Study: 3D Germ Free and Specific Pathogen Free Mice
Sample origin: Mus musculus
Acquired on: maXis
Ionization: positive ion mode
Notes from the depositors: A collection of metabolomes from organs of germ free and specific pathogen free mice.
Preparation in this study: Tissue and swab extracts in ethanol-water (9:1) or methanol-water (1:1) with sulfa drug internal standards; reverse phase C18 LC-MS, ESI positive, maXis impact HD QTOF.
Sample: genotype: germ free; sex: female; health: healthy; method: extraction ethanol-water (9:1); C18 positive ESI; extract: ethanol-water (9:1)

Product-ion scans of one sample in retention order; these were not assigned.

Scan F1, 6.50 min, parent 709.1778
199.0145 [0.09] 329.1812 [0.10] 337.1037 [1.00] 338.1086 [0.26] 339.1129 [0.15] 371.0765 [0.09] 391.0454 [0.11] 399.0757 [0.21] 409.0557 [0.16] 410.0555 [0.12]

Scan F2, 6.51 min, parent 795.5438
150.0629 [0.17] 164.9143 [0.17] 179.1042 [0.15] 314.1094 [0.13] 334.1030 [0.14] 337.1125 [0.17] 371.1132 [0.13] 481.2570 [0.13] 545.3381 [0.14] 795.5458 [1.00]

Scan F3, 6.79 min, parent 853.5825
116.0027 [0.17] 117.0908 [0.20] 142.9461 [0.17] 480.9409 [0.19] 515.2518 [0.25] 699.9389 [0.16] 718.4081 [0.16] 771.5051 [0.17] 789.2300 [0.16] 853.5822 [1.00]

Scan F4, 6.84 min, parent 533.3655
109.0709 [0.12] 141.0536 [0.12] 149.0589 [0.18] 163.1093 [0.11] 278.1498 [0.12] 374.1252 [0.19] 401.8186 [0.13] 500.0828 [0.12] 531.3627 [0.23] 533.3660 [1.00]

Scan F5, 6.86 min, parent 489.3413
125.0560 [0.11] 204.1059 [0.10] 204.1314 [0.12] 246.1130 [0.12] 246.1379 [0.11] 288.9986 [0.12] 355.1216 [0.14] 364.9508 [0.11] 371.1596 [0.13] 489.3423 [1.00]

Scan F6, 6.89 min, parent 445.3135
111.0450 [0.12] 125.0249 [0.14] 192.9263 [0.15] 227.0860 [0.11] 246.1442 [0.13] 257.1201 [0.15] 310.0465 [0.14] 328.8138 [0.12] 436.0663 [0.12] 445.3107 [1.00]

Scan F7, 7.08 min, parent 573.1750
95.0857 [0.22] 189.1619 [0.12] 193.0144 [0.13] 227.1307 [0.18] 233.0790 [0.12] 233.1163 [0.12] 365.1288 [0.18] 374.2020 [0.13] 571.3994 [0.12] 573.1706 [1.00]

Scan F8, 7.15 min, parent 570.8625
133.0856 [1.00] 177.1122 [0.54] 179.1813 [0.47] 210.1177 [0.40] 221.1395 [0.63] 236.1520 [0.47] 243.1527 [0.46] 399.2333 [0.61] 426.3940 [0.56] 553.3370 [0.64]

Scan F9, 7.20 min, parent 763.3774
184.0739 [0.38] 283.0171 [0.14] 341.2455 [0.09] 345.2414 [0.09] 364.7224 [0.09] 365.1340 [0.31] 421.2299 [1.00] 422.2335 [0.38] 436.0988 [0.09] 656.9744 [0.09]

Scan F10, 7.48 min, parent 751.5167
107.0882 [0.11] 153.0903 [0.12] 185.0724 [0.14] 205.1209 [0.14] 306.9390 [0.14] 318.2696 [0.15] 373.1109 [0.13] 409.2121 [0.13] 639.3586 [0.13] 751.5169 [1.00]

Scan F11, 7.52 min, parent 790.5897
117.0889 [0.11] 184.0723 [1.00] 186.0746 [0.14] 293.2315 [0.12] 387.8918 [0.13] 605.5605 [0.21] 606.5551 [0.19] 694.2721 [0.12] 788.6153 [0.16] 790.5994 [0.15]

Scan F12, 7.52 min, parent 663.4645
108.0863 [0.13] 111.1163 [0.13] 184.0680 [0.12] 193.1335 [0.14] 196.7638 [0.15] 370.1950 [0.15] 431.7807 [0.12] 542.3068 [0.12] 585.3801 [0.11] 663.4650 [1.00]

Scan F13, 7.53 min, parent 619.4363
107.0821 [0.12] 164.9272 [0.12] 192.9733 [0.13] 223.1284 [0.15] 229.1607 [0.14] 233.1046 [0.16] 319.2235 [0.12] 577.3758 [0.12] 617.2024 [0.12] 619.4362 [1.00]

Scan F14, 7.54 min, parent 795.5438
178.8944 [0.13] 342.3817 [0.14] 500.3101 [0.11] 508.8878 [0.17] 737.0438 [0.13] 738.0046 [0.11] 765.2526 [0.11] 792.5355 [0.11] 793.4950 [0.12] 795.5472 [1.00]

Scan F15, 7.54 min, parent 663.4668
184.0750 [0.22] 235.0235 [0.15] 257.0628 [0.13] 257.1457 [0.11] 282.1393 [0.15] 334.9048 [0.11] 335.1158 [0.11] 587.2332 [0.11] 661.4467 [0.12] 663.4609 [1.00]

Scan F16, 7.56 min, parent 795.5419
146.9813 [0.10] 184.0704 [0.09] 349.8217 [0.10] 369.1624 [0.10] 454.3138 [0.11] 609.3222 [0.14] 652.6660 [0.12] 655.5486 [0.09] 752.9778 [0.09] 795.5449 [1.00]

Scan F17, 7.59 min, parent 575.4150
109.0617 [0.10] 315.1565 [0.11] 320.2480 [0.12] 327.1935 [0.10] 347.2465 [0.11] 405.2323 [0.10] 513.1608 [0.09] 563.7528 [0.12] 573.3877 [0.13] 575.4089 [1.00]

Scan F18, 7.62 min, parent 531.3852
97.9173 [0.10] 109.1012 [0.08] 140.0662 [0.10] 171.1005 [0.10] 200.1380 [0.08] 217.1998 [0.08] 251.0459 [0.09] 468.1889 [0.08] 511.3615 [0.08] 531.3856 [1.00]

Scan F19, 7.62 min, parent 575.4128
136.0003 [0.10] 183.1736 [0.09] 253.1543 [0.09] 316.8493 [0.09] 362.2330 [0.07] 375.1951 [0.09] 399.2528 [0.11] 417.2414 [0.12] 465.4659 [0.09] 575.4128 [1.00]

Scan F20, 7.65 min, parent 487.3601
105.0696 [0.09] 130.0442 [0.08] 179.0884 [0.11] 188.9571 [0.08] 201.1320 [0.09] 229.1185 [0.08] 239.1954 [0.10] 325.0649 [0.09] 351.1916 [0.08] 487.3607 [1.00]

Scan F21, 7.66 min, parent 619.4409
165.1137 [0.08] 184.0707 [0.07] 230.2243 [0.09] 244.8704 [0.07] 319.2141 [0.07] 321.2410 [0.07] 377.9226 [0.07] 388.1856 [0.07] 517.4121 [0.08] 619.4382 [1.00]

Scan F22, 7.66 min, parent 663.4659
109.1013 [0.06] 148.0850 [0.06] 176.0793 [0.06] 300.8509 [0.05] 324.2574 [0.09] 371.1787 [0.08] 385.1820 [0.05] 395.2713 [0.06] 647.4622 [0.05] 663.4659 [1.00]

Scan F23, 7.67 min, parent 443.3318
88.9673 [0.10] 197.0818 [0.10] 222.8910 [0.09] 228.9983 [0.10] 321.2381 [0.10] 349.1535 [0.11] 385.1783 [0.11] 399.2253 [0.10] 435.1455 [0.11] 443.3330 [1.00]

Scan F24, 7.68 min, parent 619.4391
89.0197 [0.05] 89.0591 [0.05] 117.9615 [0.09] 205.1266 [0.06] 308.0614 [0.05] 343.2317 [0.06] 531.2899 [0.05] 593.8555 [0.06] 617.1856 [0.06] 619.4376 [1.00]

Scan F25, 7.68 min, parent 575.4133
153.0878 [0.04] 172.9882 [0.05] 178.1187 [0.05] 324.2124 [0.04] 334.0974 [0.06] 345.2491 [0.05] 348.7335 [0.04] 417.2007 [0.04] 420.7324 [0.04] 575.4120 [1.00]

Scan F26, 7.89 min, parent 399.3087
85.1009 [0.06] 98.0629 [0.08] 119.0848 [0.10] 130.9982 [0.07] 153.0904 [0.09] 160.1225 [0.07] 163.1425 [0.07] 164.9196 [0.07] 397.4122 [0.08] 399.3072 [1.00]

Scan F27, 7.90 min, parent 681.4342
125.0316 [0.08] 182.0911 [0.10] 325.2023 [0.07] 369.2433 [0.08] 390.2916 [0.07] 445.2400 [0.10] 665.4249 [0.07] 678.4911 [0.08] 679.4433 [0.07] 681.4351 [1.00]

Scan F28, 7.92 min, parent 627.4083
141.0892 [0.14] 149.1270 [0.17] 171.1136 [0.14] 325.1996 [1.00] 325.2553 [0.14] 326.2038 [0.32] 327.2047 [0.26] 342.3082 [0.17] 399.3007 [0.16] 423.8782 [0.14]

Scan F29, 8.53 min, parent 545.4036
133.0857 [0.16] 155.1037 [0.12] 200.9682 [0.12] 216.9184 [0.12] 285.9581 [0.14] 325.0215 [0.13] 331.1424 [0.13] 355.2635 [0.13] 447.7618 [0.12] 545.4042 [1.00]

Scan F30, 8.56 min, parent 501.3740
87.0444 [0.12] 140.0612 [0.12] 142.9485 [0.10] 191.1106 [0.11] 243.1278 [0.11] 265.2633 [0.10] 355.2782 [0.10] 365.0070 [0.10] 459.2460 [0.12] 501.3763 [1.00]
